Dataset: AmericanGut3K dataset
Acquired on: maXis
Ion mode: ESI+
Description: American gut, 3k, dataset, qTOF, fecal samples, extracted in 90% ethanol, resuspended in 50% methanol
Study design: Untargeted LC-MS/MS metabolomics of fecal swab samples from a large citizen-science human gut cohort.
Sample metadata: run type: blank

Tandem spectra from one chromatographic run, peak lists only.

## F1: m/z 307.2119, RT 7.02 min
121.013	8
137.009	22
153.003	9
155.018	9
171.013	25
172.016	4
223.119	17
224.120	5
239.113	12
305.155	5
305.244	100
307.211	47

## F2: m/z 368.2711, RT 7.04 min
77.005	6
81.072	2
85.067	2
97.104	3
123.119	2
135.119	4
137.092	3
190.943	2
193.210	3
239.126	2
259.131	3
267.007	5
279.175	2
285.004	5
299.060	4
310.348	2
326.778	3
349.312	8
355.074	6
366.275	4
366.322	5
368.267	100

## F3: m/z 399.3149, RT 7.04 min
81.067	9
109.099	13
143.018	9
145.045	14
149.041	11
153.004	10
154.062	16
163.114	9
167.056	19
171.014	35
213.050	9
221.229	9
241.168	9
244.967	9
253.198	9
341.917	10
379.312	58
380.315	16
381.304	13
384.304	9
397.194	11
397.329	100

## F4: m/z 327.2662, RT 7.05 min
77.005	100
78.005	4
81.070	3
83.085	4
95.015	77
95.085	4
113.026	7
117.036	3
121.013	3
121.031	3
131.052	5
145.069	5
159.083	6
173.097	4
249.260	12
309.261	16
310.265	6

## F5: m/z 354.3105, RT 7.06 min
75.024	7
77.005	19
93.038	4
95.016	16
97.099	4
99.063	6
105.036	3
117.072	13
121.067	4
131.090	12
135.084	5
147.083	8
149.098	4
295.280	3
313.292	25
314.293	9
331.302	100
332.306	31
333.306	6
335.295	4
349.314	8
352.303	4

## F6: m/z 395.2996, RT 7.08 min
89.059	4
99.115	5
113.058	4
115.040	4
122.101	4
147.037	4
159.125	5
176.119	5
189.170	4
195.118	7
217.115	4
229.016	4
235.121	4
263.206	4
354.288	5
355.278	5
379.315	44
393.205	7
393.264	16
393.341	5
393.374	5
395.295	100

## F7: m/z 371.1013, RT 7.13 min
77.005	14
91.057	17
92.057	10
95.015	11
118.033	14
212.188	9
267.001	16
268.979	11
281.050	16
283.030	28
285.010	54
286.018	21
287.009	9
299.068	28
353.287	10
355.073	99
355.255	12
355.304	42
356.068	38
357.072	10
358.255	11
369.271	100

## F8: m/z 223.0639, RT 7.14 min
85.027	27
97.065	19
97.091	34
111.119	31
114.107	34
149.130	17
163.043	26
165.091	20
169.034	26
189.032	32
191.003	49
205.139	19
207.011	20
207.033	24
209.010	57
223.064	100

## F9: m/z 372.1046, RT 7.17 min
77.004	20
91.057	25
95.016	34
116.075	13
136.041	23
171.015	14
225.040	20
268.980	30
285.007	38
286.010	32
299.063	36
301.058	15
330.313	13
331.302	14
334.034	13
346.684	13
355.067	100
355.306	89
356.069	63
357.061	32
370.284	58
370.319	27

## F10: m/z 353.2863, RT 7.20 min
75.026	6
77.006	16
83.085	4
95.016	9
97.101	5
99.063	5
107.051	5
113.079	5
117.072	10
129.075	3
131.088	9
147.085	9
149.100	4
295.280	5
313.293	27
314.295	10
331.302	100
332.305	14
335.298	3
349.315	13
353.289	3

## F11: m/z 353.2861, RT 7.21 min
75.026	11
77.005	16
95.017	11
97.102	4
99.062	4
117.074	11
131.088	6
135.085	3
145.104	3
147.085	7
295.281	3
313.294	25
314.292	6
331.302	100
332.306	21
335.301	4
349.315	11
351.317	3
353.288	6

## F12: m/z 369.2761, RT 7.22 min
95.015	3
233.731	4
266.995	8
268.980	7
285.012	9
355.065	11
356.075	3
367.264	100
367.344	4
369.276	32

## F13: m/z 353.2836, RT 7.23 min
75.026	21
77.005	25
85.048	6
95.016	17
97.046	4
97.100	6
99.062	9
101.040	5
113.078	9
117.073	26
127.094	5
129.073	5
131.089	22
145.104	4
147.083	10
295.279	7
313.290	25
314.294	7
331.303	100
332.303	19
333.301	5
349.312	12

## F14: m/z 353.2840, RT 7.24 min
75.026	7
77.005	21
83.086	4
89.041	5
95.017	14
99.061	11
101.040	4
103.056	3
107.053	4
113.079	9
117.073	12
131.088	16
135.081	4
147.085	11
295.282	3
313.290	24
314.294	7
331.302	100
332.301	22
338.341	4
349.315	11
353.285	13

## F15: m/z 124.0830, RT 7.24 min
81.070	3
83.047	3
84.045	5
99.931	4
108.059	4
124.086	100

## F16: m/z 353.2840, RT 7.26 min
77.005	13
79.020	3
95.016	9
99.061	3
113.079	3
117.074	6
131.088	13
147.084	6
295.283	8
313.293	29
314.298	6
331.302	100
332.304	15
335.300	3
349.310	9
351.300	4

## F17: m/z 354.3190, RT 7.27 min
75.026	14
77.005	23
89.042	4
93.036	7
95.016	22
99.062	8
113.080	7
117.073	9
121.069	4
131.057	4
131.088	17
135.083	6
147.084	8
295.286	7
313.290	32
314.294	6
321.318	4
331.303	100
332.308	21
338.340	36
349.314	12
354.318	52

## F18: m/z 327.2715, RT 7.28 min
77.005	17
81.071	1
95.016	11
101.042	1
109.103	1
117.038	5
121.030	1
123.116	2
131.052	4
143.053	1
145.065	1
165.088	1
193.191	1
214.119	1
245.199	1
284.294	2
303.270	1
307.263	1
309.255	1
310.257	1
317.250	5
327.270	100

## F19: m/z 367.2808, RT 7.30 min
81.069	64
108.088	53
118.029	74
123.115	48
124.121	57
136.045	78
194.155	59
196.212	55
197.011	64
208.184	52
209.115	48
221.186	48
229.210	50
263.093	52
274.266	57
283.031	67
324.327	59
325.266	50
349.267	59
365.226	74
365.346	100
365.678	59

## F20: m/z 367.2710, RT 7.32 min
83.087	38
95.086	43
97.098	100
99.079	64
110.103	39
125.097	55
161.133	37
169.050	38
183.161	38
249.190	43
267.001	38
269.206	46
285.012	72
287.275	39
297.277	42
307.177	38
307.263	41
323.918	39
325.260	55
328.274	43
365.302	39
365.339	42

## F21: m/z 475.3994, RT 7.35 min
121.014	19
135.111	11
137.009	49
138.011	12
153.002	25
155.017	25
156.020	13
171.013	68
173.008	11
223.120	9
239.114	13
240.116	11
389.299	13
391.306	9
433.305	15
443.341	9
457.317	24
472.329	9
472.368	14
473.317	12
473.369	19
475.398	100

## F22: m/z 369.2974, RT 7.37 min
85.029	5
92.046	3
103.050	3
113.060	3
113.078	3
121.017	3
133.100	3
137.046	3
227.036	3
266.997	5
268.973	7
269.221	4
283.031	3
285.009	10
285.237	3
299.060	7
327.771	4
335.304	6
355.067	33
357.067	4
367.265	63
369.293	100

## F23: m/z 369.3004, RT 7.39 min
77.003	4
81.069	5
91.056	5
95.083	4
115.079	3
137.028	4
141.094	5
149.045	5
152.970	4
171.016	8
201.157	4
267.009	8
268.978	10
269.980	4
285.008	37
287.009	3
299.058	11
324.844	4
330.331	3
355.068	32
356.075	4
367.264	100

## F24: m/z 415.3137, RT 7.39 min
77.008	15
81.069	15
83.085	8
95.088	10
149.044	44
150.048	15
151.025	25
167.056	100
168.056	18
169.036	17
171.015	15
239.110	9
323.246	9
325.255	55
326.260	22
327.271	9
373.327	8
379.279	8
397.296	42
398.298	33
399.310	11
413.317	52

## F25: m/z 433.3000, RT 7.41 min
151.023	8
164.984	12
167.055	12
171.014	10
179.001	15
180.981	15
194.996	22
197.012	24
198.992	11
210.990	12
213.008	29
214.987	13
229.003	20
247.011	7
267.091	9
281.105	9
283.262	10
323.241	16
341.249	25
413.288	15
431.363	7
433.299	100

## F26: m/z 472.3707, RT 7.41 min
118.995	12
121.013	30
137.009	52
153.002	44
154.000	15
155.021	32
157.022	8
171.013	100
172.014	15
207.087	12
213.007	9
221.101	14
223.121	14
239.113	78
241.108	12
407.302	22
408.302	8
409.288	10
457.323	10
470.310	11
470.349	19
472.370	45

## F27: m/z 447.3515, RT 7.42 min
97.102	15
107.078	8
111.116	12
151.023	10
153.001	15
167.055	9
171.010	12
194.992	13
195.063	15
195.998	10
209.078	17
210.991	9
228.120	9
228.997	13
281.105	27
296.285	10
341.252	16
361.022	9
429.089	20
445.330	27
445.383	14
447.346	100

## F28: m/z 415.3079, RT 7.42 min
81.070	8
95.083	11
97.100	7
137.008	8
149.045	75
151.021	11
151.046	16
153.003	14
167.054	100
168.052	15
169.032	28
171.014	14
239.112	11
325.257	91
326.262	15
327.269	14
372.327	13
397.294	61
398.298	18
413.288	26
413.323	37
415.308	82

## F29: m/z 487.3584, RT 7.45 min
81.071	12
83.086	6
118.998	9
137.008	37
153.003	39
154.002	7
155.018	22
171.014	100
172.011	11
173.010	11
221.101	12
239.113	72
240.115	14
323.239	11
407.299	20
467.338	10
468.335	8
469.350	88
470.355	30
471.361	24
485.355	42
487.358	50

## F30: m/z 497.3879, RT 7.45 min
111.080	8
121.013	15
133.087	10
135.115	7
137.009	39
153.002	44
155.020	21
171.013	65
173.011	7
224.116	9
239.112	10
273.174	8
279.228	7
338.217	9
475.401	77
476.401	8
477.398	18
494.573	15
495.297	8
495.366	12
495.577	7
497.382	100

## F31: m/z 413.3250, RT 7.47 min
77.004	9
83.086	13
109.100	14
133.013	18
149.045	53
151.024	31
153.003	18
167.055	100
168.058	17
169.034	21
171.012	9
171.033	10
239.108	6
307.248	7
323.235	16
325.254	43
326.251	8
349.218	6
397.294	57
398.296	14
411.306	20
413.322	100

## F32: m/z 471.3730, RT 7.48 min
95.085	11
111.114	8
137.008	34
153.004	81
155.022	15
156.019	9
171.014	100
172.013	27
189.111	11
221.106	13
223.117	17
239.112	49
240.112	14
248.016	8
283.097	7
299.196	7
399.235	7
407.298	25
468.388	8
469.280	8
469.314	19
469.371	25

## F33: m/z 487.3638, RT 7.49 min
137.008	32
153.003	36
155.018	22
171.014	91
172.016	7
173.014	5
221.100	10
239.113	96
240.115	16
267.267	7
323.241	14
325.254	20
326.255	6
407.300	27
408.302	6
429.316	5
467.336	8
469.353	100
470.355	44
471.359	17
485.347	39
487.361	64

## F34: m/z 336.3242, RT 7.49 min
85.064	45
95.083	90
98.105	39
107.081	68
109.080	50
114.094	58
121.098	37
123.118	55
125.132	50
138.139	56
153.125	45
162.129	42
193.118	44
198.192	77
206.198	39
207.176	52
213.026	47
235.202	39
260.093	55
299.055	44
301.292	89
334.295	100

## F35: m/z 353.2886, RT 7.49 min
75.027	16
77.006	17
93.036	5
95.016	14
95.086	3
99.062	11
101.042	4
113.077	5
117.073	15
127.091	3
131.088	15
135.082	5
145.107	3
147.084	11
149.097	6
313.293	32
314.295	6
331.302	100
332.303	19
336.318	7
349.314	5
353.284	12

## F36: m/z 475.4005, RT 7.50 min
121.012	7
137.009	38
153.003	32
155.019	31
157.017	10
167.071	6
171.014	57
172.013	9
173.010	11
214.984	8
223.118	20
239.112	19
391.307	15
407.298	8
433.306	11
434.285	7
457.324	18
472.364	12
473.289	9
473.338	9
473.377	31
475.400	100

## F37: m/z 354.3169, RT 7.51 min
75.026	14
77.005	17
79.020	4
95.015	12
97.101	4
99.062	6
107.053	5
111.115	4
113.078	9
117.074	13
121.068	7
131.088	19
147.085	15
295.284	6
313.291	29
314.295	4
319.303	4
331.303	100
332.307	29
333.298	4
349.311	11
354.319	54

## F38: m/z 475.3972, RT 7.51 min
121.013	21
137.009	38
138.006	10
146.106	7
153.002	39
154.995	7
155.020	20
171.014	80
172.016	9
197.012	9
213.004	14
223.116	7
239.114	21
240.116	14
241.110	10
433.302	12
434.299	9
457.318	17
457.377	7
472.374	16
473.381	26
475.401	100

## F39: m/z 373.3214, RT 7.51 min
85.065	3
91.060	6
95.015	6
97.107	3
116.073	3
167.057	6
222.938	4
268.003	4
268.983	3
269.979	3
282.046	3
285.009	9
286.016	4
287.015	5
330.320	3
354.317	3
355.071	18
356.070	23
357.070	7
358.075	3
371.291	7
373.324	100

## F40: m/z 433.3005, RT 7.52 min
167.055	9
169.035	8
171.010	8
179.000	17
180.981	10
182.996	10
194.997	11
196.979	13
197.012	30
198.990	13
199.007	9
213.006	36
214.986	17
229.002	13
247.017	8
267.093	9
281.105	11
341.248	15
408.298	9
413.296	12
431.316	8
433.299	100

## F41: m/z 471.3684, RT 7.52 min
97.104	10
121.014	23
134.994	8
137.008	61
153.003	67
155.017	17
171.014	100
172.019	13
217.067	8
221.101	9
223.114	9
239.113	73
240.119	18
407.298	26
408.301	17
433.298	13
453.329	8
457.318	9
469.273	10
469.324	16
469.374	23
471.363	55

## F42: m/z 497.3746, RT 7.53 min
95.083	14
121.014	16
122.013	13
133.087	8
137.010	34
138.007	13
153.004	34
155.017	19
171.014	57
223.117	31
239.112	18
283.263	16
321.229	10
391.307	20
475.400	100
476.404	45
477.401	19
494.550	15
495.309	9
495.348	21
495.376	34
495.441	11

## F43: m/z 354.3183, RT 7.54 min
75.026	7
77.005	14
93.037	3
95.015	7
97.101	5
113.079	4
117.072	8
129.069	3
131.087	12
135.083	5
147.083	10
313.293	27
314.293	4
331.302	100
332.307	23
333.299	4
349.312	13
354.319	50

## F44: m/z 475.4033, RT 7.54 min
121.013	26
137.009	69
153.002	60
154.003	9
155.019	39
171.013	100
172.015	13
173.012	11
221.103	10
223.123	10
239.112	25
240.113	8
283.266	8
374.317	9
391.299	9
408.292	9
433.292	8
434.311	8
457.297	8
472.368	17
473.385	32
475.402	88

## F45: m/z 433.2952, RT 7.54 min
149.046	8
164.988	10
167.055	10
171.014	11
179.003	14
194.996	24
196.978	8
197.011	21
198.988	15
210.992	14
213.005	32
214.987	16
229.001	28
230.005	7
323.239	9
341.251	18
342.252	12
408.302	13
413.291	13
414.294	7
431.328	7
433.300	100

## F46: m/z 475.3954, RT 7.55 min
99.079	8
118.998	7
121.013	35
122.013	8
137.009	40
153.002	52
154.002	7
155.018	29
171.013	58
172.012	8
173.011	14
223.118	16
229.002	7
239.113	50
240.112	8
241.117	13
407.299	17
408.304	13
457.328	9
473.315	9
473.362	24
475.399	100

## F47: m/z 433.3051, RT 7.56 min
149.046	7
167.053	9
179.003	17
180.981	13
194.998	19
196.976	12
197.010	26
198.989	11
213.008	23
214.005	9
214.986	18
229.002	32
247.011	15
267.085	11
281.101	9
283.260	7
323.238	20
341.250	16
413.290	12
414.292	7
431.309	13
433.299	100

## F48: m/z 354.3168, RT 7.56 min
75.026	4
77.005	15
95.015	10
99.062	6
113.077	6
117.073	9
131.089	10
147.083	9
295.281	5
313.292	27
314.297	8
331.302	100
332.305	27
333.304	6
349.309	8
354.318	64

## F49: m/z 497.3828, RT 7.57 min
116.077	6
121.012	33
137.007	33
153.003	31
154.004	6
155.019	23
156.026	5
171.014	38
223.119	20
239.114	13
370.354	5
392.311	5
473.236	5
475.397	82
476.400	29
477.397	14
481.316	7
483.337	9
494.314	7
495.320	10
495.577	5
497.378	100

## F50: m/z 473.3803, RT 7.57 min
118.999	11
134.993	7
137.008	67
153.004	55
154.003	10
155.017	27
156.020	9
171.014	100
172.014	19
194.996	6
203.183	7
223.118	20
239.110	37
240.113	15
337.307	7
389.293	7
407.297	15
409.293	8
433.293	6
457.314	16
471.336	48
471.370	80

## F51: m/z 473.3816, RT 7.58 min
118.995	10
120.998	5
121.013	12
137.008	43
138.007	5
153.003	56
154.002	10
155.018	42
171.014	100
172.014	9
221.102	5
223.116	10
239.115	50
240.114	6
389.295	7
407.300	17
433.303	15
453.352	8
470.376	5
471.335	27
471.371	57
473.383	20

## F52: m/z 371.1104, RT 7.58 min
77.003	7
91.056	25
95.015	9
95.087	12
116.072	7
117.040	8
138.984	8
266.996	11
268.982	13
283.026	7
285.010	51
285.802	8
286.014	10
299.062	25
301.063	10
303.029	9
351.280	8
355.070	100
356.069	41
357.069	38
369.268	16
369.375	8

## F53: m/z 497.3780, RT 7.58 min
95.086	11
109.095	6
121.013	17
122.020	6
127.142	5
137.008	22
153.002	37
155.015	17
171.012	42
239.111	9
252.104	6
331.308	7
457.403	6
475.401	100
476.408	26
477.403	17
481.314	6
481.361	5
495.335	8
495.378	9
495.568	7
497.383	92

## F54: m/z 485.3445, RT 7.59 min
81.071	7
83.084	7
109.101	9
118.999	7
137.008	30
153.003	34
155.018	27
171.014	63
172.015	9
221.102	6
239.114	100
240.114	12
323.240	17
325.256	12
407.299	28
408.306	7
467.335	23
468.345	7
469.353	31
470.358	12
483.358	13
485.349	79

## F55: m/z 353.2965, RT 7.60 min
75.027	12
77.005	17
93.035	9
95.016	11
97.043	3
99.062	4
107.055	4
111.062	3
113.080	8
117.072	9
121.067	3
127.096	3
129.074	3
131.089	11
135.083	4
147.083	8
167.108	3
313.293	29
314.296	6
331.301	100
332.305	23
349.312	7

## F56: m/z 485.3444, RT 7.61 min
81.069	6
95.086	8
137.008	39
153.003	38
155.019	25
171.014	88
189.027	6
221.100	9
239.112	100
240.115	13
241.110	8
267.267	7
323.239	19
324.240	7
325.256	7
407.302	27
467.339	32
468.345	6
469.354	43
470.353	18
483.331	19
485.348	90

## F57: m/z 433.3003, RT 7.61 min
164.984	8
179.001	23
180.980	18
194.995	29
196.974	12
197.013	21
198.013	7
198.992	15
210.989	8
213.005	26
214.989	13
229.002	25
230.004	11
247.013	11
267.092	9
281.102	9
283.092	7
323.237	14
341.250	27
413.291	18
431.317	7
433.300	100

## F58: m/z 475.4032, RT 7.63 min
81.069	11
121.013	31
137.008	54
138.008	15
153.003	68
155.018	43
171.013	82
172.013	18
173.014	17
213.008	9
223.120	15
239.113	42
240.114	12
389.289	11
391.307	14
407.301	12
433.300	10
434.299	12
441.325	10
472.372	20
473.375	38
475.396	100

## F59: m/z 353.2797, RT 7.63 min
75.026	7
77.005	9
93.035	4
95.017	9
117.073	10
131.087	6
147.083	9
295.286	6
313.292	20
314.295	3
331.302	100
332.305	23
333.298	3
349.311	16
350.316	3
353.283	8

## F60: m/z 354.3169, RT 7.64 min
75.026	12
77.005	8
93.038	5
95.016	11
97.101	4
99.061	6
111.117	3
113.078	7
117.072	8
131.088	13
147.083	13
161.101	3
313.292	33
314.297	9
331.303	100
332.305	24
333.303	9
349.312	13
354.318	61

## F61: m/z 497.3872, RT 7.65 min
95.085	11
117.093	9
121.015	9
137.009	11
153.004	34
154.005	8
155.019	9
171.013	37
172.014	14
223.119	11
239.114	14
379.315	8
465.281	9
475.398	98
476.401	26
477.396	21
483.332	8
494.560	10
495.334	9
495.419	13
495.569	12
497.383	100

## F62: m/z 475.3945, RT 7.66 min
121.014	43
137.010	42
138.010	9
153.002	41
154.003	17
155.018	21
171.014	100
172.013	30
173.013	14
179.005	9
194.996	9
213.006	14
239.112	47
240.115	15
241.106	12
283.265	14
391.301	15
407.300	36
433.303	11
460.382	9
472.376	16
473.383	46

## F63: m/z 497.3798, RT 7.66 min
123.117	7
135.114	7
137.007	33
153.003	25
155.020	21
171.012	49
221.100	7
223.115	19
224.120	7
239.109	16
277.217	7
283.278	6
391.308	10
475.398	44
476.402	15
477.393	7
478.392	9
481.316	6
494.566	8
495.386	7
495.570	8
497.380	100
